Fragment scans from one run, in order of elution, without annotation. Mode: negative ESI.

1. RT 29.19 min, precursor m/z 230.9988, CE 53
x:68.9960, ab:100; x:69.4350, ab:16; x:85.5153, ab:18; x:92.2320, ab:17; x:102.0190, ab:17

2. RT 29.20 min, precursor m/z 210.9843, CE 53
x:68.9958, ab:100; x:91.9757, ab:69; x:158.0121, ab:70; x:184.0882, ab:81

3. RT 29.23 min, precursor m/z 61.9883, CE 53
x:61.9884, ab:100

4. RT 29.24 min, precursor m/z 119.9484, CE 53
x:61.9884, ab:100

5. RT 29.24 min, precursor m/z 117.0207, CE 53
x:52.9183, ab:10; x:72.0960, ab:11; x:73.0298, ab:100; x:99.9270, ab:40; x:117.0212, ab:27

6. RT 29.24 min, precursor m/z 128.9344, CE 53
x:51.7153, ab:14; x:56.7367, ab:13; x:67.4109, ab:13; x:84.9438, ab:100; x:91.9905, ab:31; x:95.8218, ab:16;
x:113.4767, ab:17

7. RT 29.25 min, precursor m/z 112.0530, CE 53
x:53.1980, ab:21; x:59.1697, ab:17; x:60.4385, ab:18; x:71.4109, ab:19; x:76.3752, ab:19; x:79.8132, ab:19;
x:104.7601, ab:18; x:112.0533, ab:100

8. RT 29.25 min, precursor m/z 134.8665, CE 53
x:65.0069, ab:4; x:65.0147, ab:33; x:66.0100, ab:16; x:92.0263, ab:100; x:134.8669, ab:39

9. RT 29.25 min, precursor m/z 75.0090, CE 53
x:52.3810, ab:20; x:55.3056, ab:26; x:58.5647, ab:21; x:68.5995, ab:21; x:71.1933, ab:23; x:75.0091, ab:100

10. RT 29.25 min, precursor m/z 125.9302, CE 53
x:51.3907, ab:75; x:73.3708, ab:90; x:105.9098, ab:100

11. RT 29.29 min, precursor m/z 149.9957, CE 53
x:67.0128, ab:19; x:71.0642, ab:19; x:91.9915, ab:23; x:106.0058, ab:50; x:149.9960, ab:100

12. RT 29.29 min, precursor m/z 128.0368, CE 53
x:72.0297, ab:7; x:81.9644, ab:7; x:89.0117, ab:8; x:91.9926, ab:14; x:128.0368, ab:100

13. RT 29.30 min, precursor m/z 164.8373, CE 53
x:61.9886, ab:58; x:70.0531, ab:32; x:98.9081, ab:32; x:106.8747, ab:32; x:128.1684, ab:35; x:164.8377, ab:100

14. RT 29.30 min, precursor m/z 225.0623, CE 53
x:53.0694, ab:63; x:54.0613, ab:67; x:61.9883, ab:75; x:91.9888, ab:100

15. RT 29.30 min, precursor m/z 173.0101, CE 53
x:53.2633, ab:61; x:54.5536, ab:66; x:57.3801, ab:69; x:63.2675, ab:73; x:74.2593, ab:100; x:79.5377, ab:70;
x:107.2025, ab:78; x:144.5969, ab:77; x:146.7045, ab:71; x:149.0100, ab:72; x:154.9482, ab:96

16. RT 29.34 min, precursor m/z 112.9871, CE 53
x:68.9959, ab:100

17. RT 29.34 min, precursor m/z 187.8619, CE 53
x:61.9884, ab:100; x:91.9908, ab:5; x:141.8696, ab:59; x:159.8800, ab:42; x:187.8623, ab:7

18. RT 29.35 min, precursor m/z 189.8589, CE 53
x:61.9884, ab:100; x:143.8665, ab:51; x:161.8773, ab:39; x:189.8594, ab:10

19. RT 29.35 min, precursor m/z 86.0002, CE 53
x:52.0178, ab:7; x:58.2118, ab:6; x:69.1536, ab:5; x:86.0003, ab:100

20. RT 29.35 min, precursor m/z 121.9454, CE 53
x:61.9884, ab:100

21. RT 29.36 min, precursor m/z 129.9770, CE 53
x:61.9885, ab:100; x:91.9914, ab:7; x:99.6023, ab:6; x:102.2265, ab:7

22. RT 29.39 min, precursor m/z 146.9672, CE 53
x:61.9884, ab:100

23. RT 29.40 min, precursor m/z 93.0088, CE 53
x:65.0148, ab:55; x:65.9989, ab:24; x:88.8713, ab:22; x:93.0108, ab:100

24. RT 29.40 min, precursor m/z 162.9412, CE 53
x:61.9884, ab:100; x:91.9911, ab:5

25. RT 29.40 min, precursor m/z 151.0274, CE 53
x:82.8970, ab:37; x:91.9902, ab:45; x:108.0219, ab:62; x:151.0274, ab:100

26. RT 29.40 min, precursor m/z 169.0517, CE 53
x:62.0277, ab:39; x:83.0143, ab:55; x:91.9910, ab:100; x:94.0104, ab:45

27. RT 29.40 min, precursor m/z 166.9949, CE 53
x:51.0652, ab:19; x:68.9959, ab:100; x:91.9920, ab:36; x:155.9973, ab:26

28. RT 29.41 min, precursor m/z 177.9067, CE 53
x:53.7791, ab:12; x:59.1243, ab:12; x:61.9884, ab:100; x:95.3305, ab:14; x:103.0332, ab:14; x:117.2030, ab:17;
x:142.7002, ab:16; x:169.5703, ab:14

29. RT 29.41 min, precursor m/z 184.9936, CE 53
x:63.3406, ab:27; x:68.9959, ab:100; x:71.5432, ab:32; x:86.4261, ab:29; x:104.2615, ab:31; x:106.7956, ab:37;
x:114.9910, ab:39; x:136.8613, ab:34

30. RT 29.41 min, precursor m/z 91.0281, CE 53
x:53.0807, ab:72; x:53.9046, ab:70; x:56.0431, ab:100; x:57.0727, ab:75; x:60.0728, ab:67; x:61.8893, ab:71;
x:67.9258, ab:93; x:70.9625, ab:72; x:72.9281, ab:86; x:74.9598, ab:87; x:76.0072, ab:67; x:76.0660, ab:84;
x:79.0047, ab:91; x:83.0661, ab:72

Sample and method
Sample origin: Mus musculus
Acquired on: Thermo Q Exactive Orbitrap
Time: 4 h after injection
Treatment: vehicle (saline)
Material: duodenum intestinal content
Run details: sample source: Intestinal content; chromatography: HILIC; Merck SeQuant ZIC-HILIC (150 x 2.1 mm, 5 µm); treatment group: Vehicle
Project: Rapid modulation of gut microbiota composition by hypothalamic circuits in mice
